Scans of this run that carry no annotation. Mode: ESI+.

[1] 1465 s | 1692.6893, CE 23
strong (> 30 %) at m/z 150.6603, 235.5111, 275.0594, 280.9865, 347.6163, 396.2002, 442.3345, 444.9172, 506.4792, 544.6935, 586.8107, 871.9868, 1182.9012, 1260.4613.

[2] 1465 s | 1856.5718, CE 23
strong (> 30 %) at m/z 202.0889, 308.5327, 370.1116, 628.6240, 1252.4138, 1470.5804.

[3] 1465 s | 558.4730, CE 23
strong (> 30 %) at m/z 76.7859, 80.1204, 113.9895, 115.6215, 122.7112, 123.8090, 264.8985, 306.6315, 484.0734.

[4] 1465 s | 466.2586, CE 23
strong (> 30 %) at m/z 51.9897, 84.9452, 380.4463, 407.4418.

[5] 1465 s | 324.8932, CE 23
strong (> 30 %) at m/z 61.0886, 64.9773, 112.8805, 138.0967, 202.0890, 241.9449, 256.9057, 260.1863.

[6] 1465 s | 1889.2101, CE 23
strong (> 30 %) at m/z 255.7194, 304.4651, 376.0692, 409.9803, 421.8282, 733.0518, 855.7776.

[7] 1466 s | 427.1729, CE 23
strong (> 30 %) at m/z 202.0890, 427.1721.
medium (5–30 %) at m/z 153.9528, 258.1641, 416.1339.

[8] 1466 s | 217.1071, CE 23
strong (> 30 %) at m/z 58.9307, 68.0186, 101.9513, 105.8898, 155.0704, 217.1063.

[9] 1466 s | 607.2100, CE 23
strong (> 30 %) at m/z 73.8883, 303.6874, 318.2874, 359.8807, 485.1758, 576.4872.

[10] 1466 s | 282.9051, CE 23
strong (> 30 %) at m/z 65.0860, 90.0537, 99.1299.

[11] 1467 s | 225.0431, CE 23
strong (> 30 %) at m/z 202.0656, 218.9525, 225.0433.
medium (5–30 %) at m/z 69.9955, 86.0663, 124.8416.

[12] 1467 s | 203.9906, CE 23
strong (> 30 %) at m/z 202.0890, 203.9905.
medium (5–30 %) at m/z 88.9782, 141.9550, 149.1450.

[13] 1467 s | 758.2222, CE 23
strong (> 30 %) at m/z 299.0619, 355.0702, 359.0282, 415.0366, 429.0886, 503.1084.
medium (5–30 %) at m/z 167.0555, 184.0735, 202.0658, 221.0843, 239.0957, 281.0504, 341.0198, 758.2231.

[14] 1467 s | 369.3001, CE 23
strong (> 30 %) at m/z 89.0452, 180.1979, 202.0656, 230.2458, 369.2996.

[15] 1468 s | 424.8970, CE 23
strong (> 30 %) at m/z 62.9378, 122.1114.

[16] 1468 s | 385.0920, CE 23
strong (> 30 %) at m/z 203.0853, 385.0917.
medium (5–30 %) at m/z 64.9997, 84.0083, 121.8726.

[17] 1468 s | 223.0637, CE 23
strong (> 30 %) at m/z 223.0636.
medium (5–30 %) at m/z 93.1231, 102.1414, 133.8835, 171.0705.

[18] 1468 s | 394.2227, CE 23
strong (> 30 %) at m/z 59.0315, 78.0454, 86.9549, 88.9778.

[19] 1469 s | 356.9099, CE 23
strong (> 30 %) at m/z 57.0117, 161.0255, 195.8875, 202.0656, 223.2770, 287.0067.

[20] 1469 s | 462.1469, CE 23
strong (> 30 %) at m/z 53.9845, 89.9537, 91.8950, 177.9579, 179.7887, 190.1847, 202.0657, 441.5361.

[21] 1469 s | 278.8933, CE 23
strong (> 30 %) at m/z 102.8747, 107.0232.

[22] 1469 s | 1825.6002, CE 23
strong (> 30 %) at m/z 191.1527, 202.0890, 219.5453, 220.6666, 428.2304, 574.5449, 871.0702, 967.3118, 1408.1064, 1429.2673, 1443.4169, 1692.6746, 1745.2118, 1813.4971.

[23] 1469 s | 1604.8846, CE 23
strong (> 30 %) at m/z 191.1801, 235.7858, 241.4007, 534.0070, 677.7152, 931.6680, 1080.3962.

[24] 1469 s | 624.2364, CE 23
strong (> 30 %) at m/z 87.8979, 187.1324, 202.0656, 219.8716, 221.0855, 235.1711, 312.7962, 409.0199.

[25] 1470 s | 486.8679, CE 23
strong (> 30 %) at m/z 52.0418, 152.9725, 156.0520, 167.0979, 167.2081, 168.9112, 210.0542, 221.8175, 225.0764, 350.8902, 362.3162, 398.2589.

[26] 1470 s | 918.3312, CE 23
strong (> 30 %) at m/z 160.8259, 202.0888, 217.8000, 225.5249.

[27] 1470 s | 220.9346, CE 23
strong (> 30 %) at m/z 90.9764.
medium (5–30 %) at m/z 97.0294, 157.1650, 169.0286, 203.0701.

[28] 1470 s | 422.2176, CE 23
strong (> 30 %) at m/z 78.8841, 82.0374, 206.9187, 221.7701, 284.0084, 299.0119, 328.1258, 336.2250, 378.2318.

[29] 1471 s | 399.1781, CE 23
strong (> 30 %) at m/z 399.1778.
weak (≤ 5 %) at m/z 84.9107, 195.0279, 307.9223.

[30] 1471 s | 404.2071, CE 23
strong (> 30 %) at m/z 67.0742, 121.9520, 129.1683, 194.1820, 384.3105.

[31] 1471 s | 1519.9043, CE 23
strong (> 30 %) at m/z 154.9600, 173.7760, 201.6887, 280.3156, 782.5664, 803.0261, 990.9275.

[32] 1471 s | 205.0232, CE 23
strong (> 30 %) at m/z 205.0233.
medium (5–30 %) at m/z 51.0408, 121.8502, 161.0959.

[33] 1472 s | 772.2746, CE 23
strong (> 30 %) at m/z 92.9150, 112.0257, 125.0391, 125.0504, 184.0204, 239.0961, 369.1227, 403.2807, 443.9511, 487.2399.

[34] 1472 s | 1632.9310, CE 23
strong (> 30 %) at m/z 184.7350, 243.4762, 252.5369, 319.8477, 373.6772, 394.1747, 652.6104, 789.2608, 1035.6390, 1111.8401, 1141.5985, 1302.2632.

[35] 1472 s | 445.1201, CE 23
strong (> 30 %) at m/z 63.0824, 72.8834, 111.9278, 165.8748, 245.1357.

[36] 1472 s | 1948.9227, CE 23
strong (> 30 %) at m/z 202.1727, 255.8749, 576.1288, 1512.9722.

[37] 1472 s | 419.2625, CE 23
strong (> 30 %) at m/z 125.0321, 349.3993, 356.1761, 405.0277.

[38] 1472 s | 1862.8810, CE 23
strong (> 30 %) at m/z 296.8495, 326.0201, 330.1121, 445.0767, 578.2664, 591.5653, 1416.4998, 1440.2261.

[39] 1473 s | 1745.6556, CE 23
strong (> 30 %) at m/z 248.7676, 505.5649, 829.9171, 1020.7746, 1218.3998, 1732.3127.

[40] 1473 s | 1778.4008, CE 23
strong (> 30 %) at m/z 197.8770, 218.6630, 227.0551, 262.6080, 295.5673, 369.6664, 1772.9653.

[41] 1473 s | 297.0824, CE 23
strong (> 30 %) at m/z 92.9021, 97.9768, 118.9869, 133.8912, 155.9269, 209.1631, 215.9076.

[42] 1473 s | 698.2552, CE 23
strong (> 30 %) at m/z 88.9782, 90.9386, 221.0842, 239.0950, 286.2535, 295.1039, 304.2025, 369.1219.

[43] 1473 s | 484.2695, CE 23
strong (> 30 %) at m/z 141.9278, 309.1486, 385.1981, 484.2745.

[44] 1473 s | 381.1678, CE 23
strong (> 30 %) at m/z 381.1673.
medium (5–30 %) at m/z 70.8884, 85.8825, 122.0553, 154.9562, 168.0659, 169.1593.

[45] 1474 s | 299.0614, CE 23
strong (> 30 %) at m/z 71.9274, 99.0044, 150.1401, 225.1286, 247.9877, 251.2959.

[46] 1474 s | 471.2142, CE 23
strong (> 30 %) at m/z 471.2138.
medium (5–30 %) at m/z 113.1163, 116.8701, 320.3294, 370.3725.

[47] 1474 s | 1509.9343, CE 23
strong (> 30 %) at m/z 159.2169, 159.9460, 228.6058, 252.9264, 294.6847, 357.7386, 390.2639, 513.9790, 965.8438, 1130.1948, 1180.6447, 1473.7500.

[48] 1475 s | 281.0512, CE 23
strong (> 30 %) at m/z 68.9038, 72.1044, 109.1186, 130.8604, 203.9037, 237.8984, 267.0608, 281.0510.

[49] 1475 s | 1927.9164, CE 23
strong (> 30 %) at m/z 202.0889, 293.5309, 425.3230, 481.8091, 495.6259, 564.1989, 641.7556, 838.9597, 1838.1273.

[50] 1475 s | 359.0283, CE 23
strong (> 30 %) at m/z 57.0330, 281.2347, 325.1964, 330.8896.

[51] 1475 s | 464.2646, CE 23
strong (> 30 %) at m/z 52.3567, 59.8085, 63.1436, 70.5343, 74.0086, 77.8433, 82.6218, 93.8432, 107.5443, 145.4612, 146.2549, 160.4620, 259.4777.

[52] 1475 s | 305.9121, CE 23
strong (> 30 %) at m/z 115.0670, 137.0374, 156.1071, 183.8777.

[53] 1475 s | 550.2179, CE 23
strong (> 30 %) at m/z 108.9903, 175.1186, 202.0657, 204.2503, 377.0211, 414.3513.

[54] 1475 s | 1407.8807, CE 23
strong (> 30 %) at m/z 323.0908, 337.1362, 391.7209, 840.6958, 1208.1801.

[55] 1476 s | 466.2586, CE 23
strong (> 30 %) at m/z 67.0862, 96.0206, 205.2620, 221.7509, 232.8983.

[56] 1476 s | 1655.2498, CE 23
strong (> 30 %) at m/z 162.3291, 202.0657, 251.7375, 268.5255.

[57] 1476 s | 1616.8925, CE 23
strong (> 30 %) at m/z 186.1590, 205.5280, 745.0201, 844.0488, 856.0095.

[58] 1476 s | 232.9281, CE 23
strong (> 30 %) at m/z 66.9184, 201.7708, 232.9275.

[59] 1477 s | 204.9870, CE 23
strong (> 30 %) at m/z 204.9870.
medium (5–30 %) at m/z 88.9782, 89.0327, 105.1086, 112.8389, 145.0971, 166.0959, 188.8644.

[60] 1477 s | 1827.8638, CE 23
strong (> 30 %) at m/z 285.7783, 426.1003, 441.6526, 731.2522.

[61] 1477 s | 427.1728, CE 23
strong (> 30 %) at m/z 427.1714.
medium (5–30 %) at m/z 71.9039, 110.0661, 119.8482, 158.0583, 167.8058.

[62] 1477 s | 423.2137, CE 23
strong (> 30 %) at m/z 423.2144.
medium (5–30 %) at m/z 54.5452, 58.4860, 66.1881, 76.2075, 98.3283, 140.1793, 146.5966, 252.7898, 413.6494.

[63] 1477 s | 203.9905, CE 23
strong (> 30 %) at m/z 202.0656, 203.9904.
medium (5–30 %) at m/z 81.8778, 182.8816.

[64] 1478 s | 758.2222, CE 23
strong (> 30 %) at m/z 281.0509, 299.0617, 355.0702, 359.0290, 415.0371, 429.0887, 503.1069.
medium (5–30 %) at m/z 149.0449, 202.0889, 221.0845, 225.0437, 239.0956, 295.1033, 341.0184.

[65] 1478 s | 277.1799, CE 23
strong (> 30 %) at m/z 277.1796.
medium (5–30 %) at m/z 60.6847, 61.6948, 67.6280, 77.0187, 112.5947, 126.5690, 135.6921, 203.0849, 227.3048, 243.5438.

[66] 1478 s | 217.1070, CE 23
strong (> 30 %) at m/z 192.1387, 202.0657, 217.1065.
medium (5–30 %) at m/z 72.9095.

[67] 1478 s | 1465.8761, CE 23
strong (> 30 %) at m/z 202.0890, 333.3478, 841.7805, 852.4269, 1396.0905.

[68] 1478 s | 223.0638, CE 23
strong (> 30 %) at m/z 223.0639.
medium (5–30 %) at m/z 55.9664, 71.9453, 83.1080, 86.9975, 96.9098, 102.9336, 110.0380, 144.1811.

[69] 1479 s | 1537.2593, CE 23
strong (> 30 %) at m/z 170.4649, 178.4341, 178.4441, 198.4386, 202.0890, 256.6946, 278.3532, 396.4691, 441.0628, 479.3249, 667.4481, 867.8998, 939.4070, 959.8910.

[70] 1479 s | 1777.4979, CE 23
strong (> 30 %) at m/z 180.3486, 202.0890, 233.8296, 445.8060, 458.8972.

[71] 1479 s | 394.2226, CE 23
strong (> 30 %) at m/z 122.9123, 140.9021, 195.8575, 228.0526, 338.7859.

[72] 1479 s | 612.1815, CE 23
strong (> 30 %) at m/z 88.9782, 145.0781, 176.0255, 187.2400, 303.8315, 355.0703, 356.0700, 357.0680, 358.0673.

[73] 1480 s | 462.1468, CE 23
strong (> 30 %) at m/z 197.7666, 209.0779, 381.1165, 397.2859, 433.1683.

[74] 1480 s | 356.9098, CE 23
strong (> 30 %) at m/z 112.1204, 262.9760.

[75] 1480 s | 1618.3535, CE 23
strong (> 30 %) at m/z 193.5319, 202.0890, 228.8080, 256.2885, 342.7638, 421.8159, 462.6559, 1088.0399, 1219.2219, 1580.9448.

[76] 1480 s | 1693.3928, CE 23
strong (> 30 %) at m/z 307.3590, 394.8797, 420.0438, 647.9320, 999.9417.

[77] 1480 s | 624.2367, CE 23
strong (> 30 %) at m/z 82.6920, 86.3950, 106.9323, 118.2557, 134.0997, 153.6961, 205.3198, 239.0947, 271.6355.

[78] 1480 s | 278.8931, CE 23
strong (> 30 %) at m/z 202.0890, 238.2908.

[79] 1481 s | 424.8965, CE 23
strong (> 30 %) at m/z 118.0053, 121.8661, 179.2191, 270.1684.

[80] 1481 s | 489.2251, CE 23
strong (> 30 %) at m/z 489.2247.
medium (5–30 %) at m/z 168.9973, 314.1066, 353.2039, 385.7078, 418.9964.

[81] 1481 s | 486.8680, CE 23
strong (> 30 %) at m/z 169.0902, 243.9012, 315.9114, 321.6678, 352.1048, 410.2144, 428.0466.

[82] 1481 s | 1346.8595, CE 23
strong (> 30 %) at m/z 202.0890, 288.0414, 299.9796, 362.4440, 805.7771, 895.8329, 998.0667.

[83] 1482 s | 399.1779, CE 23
strong (> 30 %) at m/z 399.1777.
weak (≤ 5 %) at m/z 69.9078, 94.0055, 186.8621, 257.9980.

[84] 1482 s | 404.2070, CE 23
strong (> 30 %) at m/z 51.7846, 84.7847, 90.7124, 101.1442, 119.4929, 121.5275, 126.8218, 181.7485, 185.4611, 247.5653, 257.9270, 329.4728, 331.7861, 341.4243.

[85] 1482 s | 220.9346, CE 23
strong (> 30 %) at m/z 90.9767.
medium (5–30 %) at m/z 109.9600, 202.0658.

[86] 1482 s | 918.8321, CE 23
strong (> 30 %) at m/z 157.4422, 445.2290, 833.3431.

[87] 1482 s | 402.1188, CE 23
strong (> 30 %) at m/z 64.9098, 80.0098, 135.1529, 204.0271, 332.2046, 372.3377.

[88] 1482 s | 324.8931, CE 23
strong (> 30 %) at m/z 92.0380, 128.0380, 202.0659, 202.0891.

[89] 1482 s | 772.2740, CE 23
strong (> 30 %) at m/z 80.9479, 116.1120, 198.8145, 202.0889, 264.2686, 361.6754.

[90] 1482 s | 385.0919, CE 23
strong (> 30 %) at m/z 385.0919.
medium (5–30 %) at m/z 51.8989, 64.9551, 77.0817, 77.9677, 81.1089, 99.0417, 118.0932, 130.9484, 181.1520, 202.0657, 227.9382, 281.3489.

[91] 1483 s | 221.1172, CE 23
strong (> 30 %) at m/z 221.1172.
medium (5–30 %) at m/z 90.9766, 202.0890.
weak (≤ 5 %) at m/z 65.9909, 78.9472, 87.9463, 114.9224, 161.0961.

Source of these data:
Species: Homo sapiens
Acquired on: Thermo Orbitrap Exploris 240
Study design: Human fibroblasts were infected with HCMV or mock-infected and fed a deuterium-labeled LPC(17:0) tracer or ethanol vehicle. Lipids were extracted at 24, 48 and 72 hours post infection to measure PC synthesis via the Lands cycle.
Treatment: mock infection
Strain: HFF-hTERT fibroblasts
Time: 48 hours post infection
Material: cultured fibroblast cells
Run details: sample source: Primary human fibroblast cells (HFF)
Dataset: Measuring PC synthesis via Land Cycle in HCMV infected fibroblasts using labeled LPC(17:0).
